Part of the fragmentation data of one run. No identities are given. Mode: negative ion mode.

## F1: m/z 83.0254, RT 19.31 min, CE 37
{"peak_mz": [54.7350,59.7571,61.2439,65.4009,69.0816,72.5961,73.6851,77.0216,83.0254],
 "RelativeIntensity": [5,6,5,5,5,8,6,5,100]}

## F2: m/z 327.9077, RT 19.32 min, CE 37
{"peak_mz": [126.9055],
 "RelativeIntensity": [100]}

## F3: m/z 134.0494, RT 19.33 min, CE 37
{"peak_mz": [72.2758,107.0365,121.1558,134.0477],
 "RelativeIntensity": [9,39,4,100]}

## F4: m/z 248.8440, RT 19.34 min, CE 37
{"peak_mz": [98.9494,112.9860,126.9054,248.8441],
 "RelativeIntensity": [100,8,9,13]}

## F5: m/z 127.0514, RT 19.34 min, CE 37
{"peak_mz": [126.9054,127.0495],
 "RelativeIntensity": [100,1]}

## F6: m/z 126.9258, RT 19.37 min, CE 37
{"peak_mz": [126.9055,127.0499],
 "RelativeIntensity": [100,1]}

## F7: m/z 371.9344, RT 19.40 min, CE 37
{"peak_mz": [126.9054],
 "RelativeIntensity": [100]}

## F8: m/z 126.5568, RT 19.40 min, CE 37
{"peak_mz": [126.9053,127.0517],
 "RelativeIntensity": [100,1]}

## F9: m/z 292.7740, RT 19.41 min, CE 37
{"peak_mz": [126.9054,292.7741],
 "RelativeIntensity": [100,31]}

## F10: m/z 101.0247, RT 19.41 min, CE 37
{"peak_mz": [84.9513],
 "RelativeIntensity": [100]}

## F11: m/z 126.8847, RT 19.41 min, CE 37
{"peak_mz": [126.9054,127.0483],
 "RelativeIntensity": [100,1]}

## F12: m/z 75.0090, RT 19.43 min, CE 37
{"peak_mz": [71.1154,72.9934,75.0090],
 "RelativeIntensity": [2,7,100]}

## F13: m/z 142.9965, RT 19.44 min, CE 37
{"peak_mz": [71.6714,71.6749,75.0091,80.1824,88.2529,89.2113,91.1966,130.0131,139.6430],
 "RelativeIntensity": [20,10,100,9,10,8,9,9,9]}

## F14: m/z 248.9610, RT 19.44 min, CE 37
{"peak_mz": [98.9494,112.9859,126.9054],
 "RelativeIntensity": [100,11,11]}

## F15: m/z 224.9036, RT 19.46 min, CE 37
{"peak_mz": [126.9054,224.9044],
 "RelativeIntensity": [100,3]}

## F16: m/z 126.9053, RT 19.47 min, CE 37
{"peak_mz": [126.9054],
 "RelativeIntensity": [100]}

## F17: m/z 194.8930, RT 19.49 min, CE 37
{"peak_mz": [70.9983,126.9054,194.8940],
 "RelativeIntensity": [2,100,4]}

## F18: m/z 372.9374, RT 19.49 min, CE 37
{"peak_mz": [54.0667,55.3624,72.1152,109.2534,126.9055,267.7916],
 "RelativeIntensity": [2,2,4,2,100,2]}

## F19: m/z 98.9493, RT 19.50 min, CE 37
{"peak_mz": [82.9544,98.9493],
 "RelativeIntensity": [4,100]}

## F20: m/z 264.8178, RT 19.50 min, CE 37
{"peak_mz": [50.1287,52.7659,98.9494,126.9054,176.9958],
 "RelativeIntensity": [5,5,100,76,5]}

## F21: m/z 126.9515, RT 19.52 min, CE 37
{"peak_mz": [126.9054],
 "RelativeIntensity": [100]}

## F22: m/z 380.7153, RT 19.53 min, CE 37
{"peak_mz": [126.9054,380.7156],
 "RelativeIntensity": [100,12]}

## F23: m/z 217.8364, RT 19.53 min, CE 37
{"peak_mz": [57.8000,58.2136,60.3807,76.3150,126.9057,187.9247,217.8366],
 "RelativeIntensity": [5,4,4,4,40,4,100]}

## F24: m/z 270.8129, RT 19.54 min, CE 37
{"peak_mz": [126.9053],
 "RelativeIntensity": [100]}

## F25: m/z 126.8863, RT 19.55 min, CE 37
{"peak_mz": [126.9055,127.0517],
 "RelativeIntensity": [100,1]}

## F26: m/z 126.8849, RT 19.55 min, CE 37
{"peak_mz": [126.9053,127.0514],
 "RelativeIntensity": [100,1]}

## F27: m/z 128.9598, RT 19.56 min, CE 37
{"peak_mz": [52.9435,60.0757,94.1002],
 "RelativeIntensity": [98,100,100]}

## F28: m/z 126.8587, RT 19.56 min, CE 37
{"peak_mz": [126.9053,127.0518],
 "RelativeIntensity": [100,1]}

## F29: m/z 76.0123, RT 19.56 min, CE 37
{"peak_mz": [72.7997,76.0126],
 "RelativeIntensity": [10,100]}

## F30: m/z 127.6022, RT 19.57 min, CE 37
{"peak_mz": [52.4227,55.3739,73.5787,125.6719,125.9980],
 "RelativeIntensity": [79,77,81,100,73]}

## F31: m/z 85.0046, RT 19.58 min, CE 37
{"peak_mz": [53.3322,57.6124,66.2387],
 "RelativeIntensity": [84,100,89]}

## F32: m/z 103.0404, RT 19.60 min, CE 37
{"peak_mz": [59.0139,103.0404],
 "RelativeIntensity": [100,8]}

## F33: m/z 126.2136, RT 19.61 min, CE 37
{"peak_mz": [52.2087,88.4051,94.1248,126.2132],
 "RelativeIntensity": [39,40,43,100]}

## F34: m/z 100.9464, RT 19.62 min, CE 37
{"peak_mz": [84.9514,100.9464],
 "RelativeIntensity": [5,100]}

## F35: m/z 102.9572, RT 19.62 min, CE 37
{"peak_mz": [57.0347,59.0139,90.0124],
 "RelativeIntensity": [6,100,6]}

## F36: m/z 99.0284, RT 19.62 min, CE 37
{"peak_mz": [82.9544],
 "RelativeIntensity": [100]}

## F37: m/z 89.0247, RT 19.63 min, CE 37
{"peak_mz": [53.5512,62.8410,77.8183,80.8939,81.3615,89.0246],
 "RelativeIntensity": [40,40,39,40,42,100]}

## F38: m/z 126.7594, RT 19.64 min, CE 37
{"peak_mz": [126.9055],
 "RelativeIntensity": [100]}

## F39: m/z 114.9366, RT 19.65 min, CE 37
{"peak_mz": [56.9815,71.5690,106.1288,109.4124,114.9366],
 "RelativeIntensity": [3,18,4,5,100]}

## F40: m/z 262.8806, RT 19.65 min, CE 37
{"peak_mz": [63.4292,82.1023,82.6374,83.4690,98.8129,107.6873,111.7989,112.5324,125.3915,126.9055,150.5388,152.6906,194.8931],
 "RelativeIntensity": [5,4,5,4,5,4,5,4,5,100,5,4,29]}

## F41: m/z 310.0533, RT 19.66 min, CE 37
{"peak_mz": [50.9773,102.0562,126.9054,165.1171,170.0442,174.0775],
 "RelativeIntensity": [19,79,100,18,87,36]}

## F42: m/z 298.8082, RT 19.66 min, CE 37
{"peak_mz": [63.8790,74.7719,115.9735,126.9056,158.8598],
 "RelativeIntensity": [40,38,43,100,45]}

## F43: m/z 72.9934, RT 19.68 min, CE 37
{"peak_mz": [65.2463],
 "RelativeIntensity": [100]}

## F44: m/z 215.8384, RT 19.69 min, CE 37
{"peak_mz": [72.3626,87.3635,126.9055,215.8384],
 "RelativeIntensity": [4,2,44,100]}

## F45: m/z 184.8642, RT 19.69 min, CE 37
{"peak_mz": [126.9051,127.9060,140.1755,184.8643],
 "RelativeIntensity": [100,4,4,41]}

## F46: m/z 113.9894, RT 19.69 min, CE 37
{"peak_mz": [55.1599,62.7979,72.7238,86.3233,105.8072,106.0802],
 "RelativeIntensity": [84,100,96,89,94,87]}

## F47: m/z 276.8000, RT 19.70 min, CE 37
{"peak_mz": [126.9054,276.8001],
 "RelativeIntensity": [100,66]}

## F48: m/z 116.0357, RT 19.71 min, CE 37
{"peak_mz": [50.5645,53.2612,68.8213],
 "RelativeIntensity": [88,100,93]}

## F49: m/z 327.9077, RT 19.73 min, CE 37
{"peak_mz": [126.9055],
 "RelativeIntensity": [100]}

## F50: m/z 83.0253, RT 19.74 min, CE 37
{"peak_mz": [57.6126,72.6005,83.0253],
 "RelativeIntensity": [7,10,100]}

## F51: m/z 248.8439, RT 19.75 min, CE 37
{"peak_mz": [98.9494,112.9859,126.9055,248.8441],
 "RelativeIntensity": [100,7,11,17]}

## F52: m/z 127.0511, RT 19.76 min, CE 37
{"peak_mz": [126.9054],
 "RelativeIntensity": [100]}

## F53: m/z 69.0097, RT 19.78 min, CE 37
{"peak_mz": [50.4529,52.8570,56.2294,57.7671,62.8715,66.7311],
 "RelativeIntensity": [79,87,84,77,100,91]}

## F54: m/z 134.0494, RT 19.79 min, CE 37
{"peak_mz": [81.9565,92.0258,107.0370,134.0479],
 "RelativeIntensity": [4,6,21,100]}

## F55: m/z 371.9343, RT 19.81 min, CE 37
{"peak_mz": [126.9055],
 "RelativeIntensity": [100]}

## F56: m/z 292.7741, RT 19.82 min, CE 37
{"peak_mz": [126.9055,292.7744],
 "RelativeIntensity": [100,33]}

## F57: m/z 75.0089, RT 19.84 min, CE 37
{"peak_mz": [72.9933,75.0089],
 "RelativeIntensity": [7,100]}

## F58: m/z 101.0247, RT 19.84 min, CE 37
{"peak_mz": [84.9514],
 "RelativeIntensity": [100]}

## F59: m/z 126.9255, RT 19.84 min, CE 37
{"peak_mz": [126.9054],
 "RelativeIntensity": [100]}

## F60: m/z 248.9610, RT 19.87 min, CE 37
{"peak_mz": [98.9494,112.9860,126.9055],
 "RelativeIntensity": [100,8,10]}

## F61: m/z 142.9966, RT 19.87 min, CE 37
{"peak_mz": [75.0090,112.1432,114.8950,138.1498],
 "RelativeIntensity": [100,9,9,8]}

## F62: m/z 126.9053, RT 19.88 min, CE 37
{"peak_mz": [126.9054],
 "RelativeIntensity": [100]}

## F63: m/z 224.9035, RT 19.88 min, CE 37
{"peak_mz": [126.9055],
 "RelativeIntensity": [100]}

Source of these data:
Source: Mus musculus
Mass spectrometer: Thermo Q Exactive Plus Orbitrap
Study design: Primary hepatocytes from GLS2 knockout and wild-type mice were compared after a glutamine-free period and 60 min of glutamine resupply. The aim was to find metabolite features altered by GLS2 loss and to test a retention time prediction model for identifying them.
Genotype: wild type
Treatment: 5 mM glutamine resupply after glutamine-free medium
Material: primary hepatocytes
Time: 60 min after glutamine
This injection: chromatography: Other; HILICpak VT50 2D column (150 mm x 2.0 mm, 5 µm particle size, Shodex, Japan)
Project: GLS2KO vs WT mouse hepatocytes
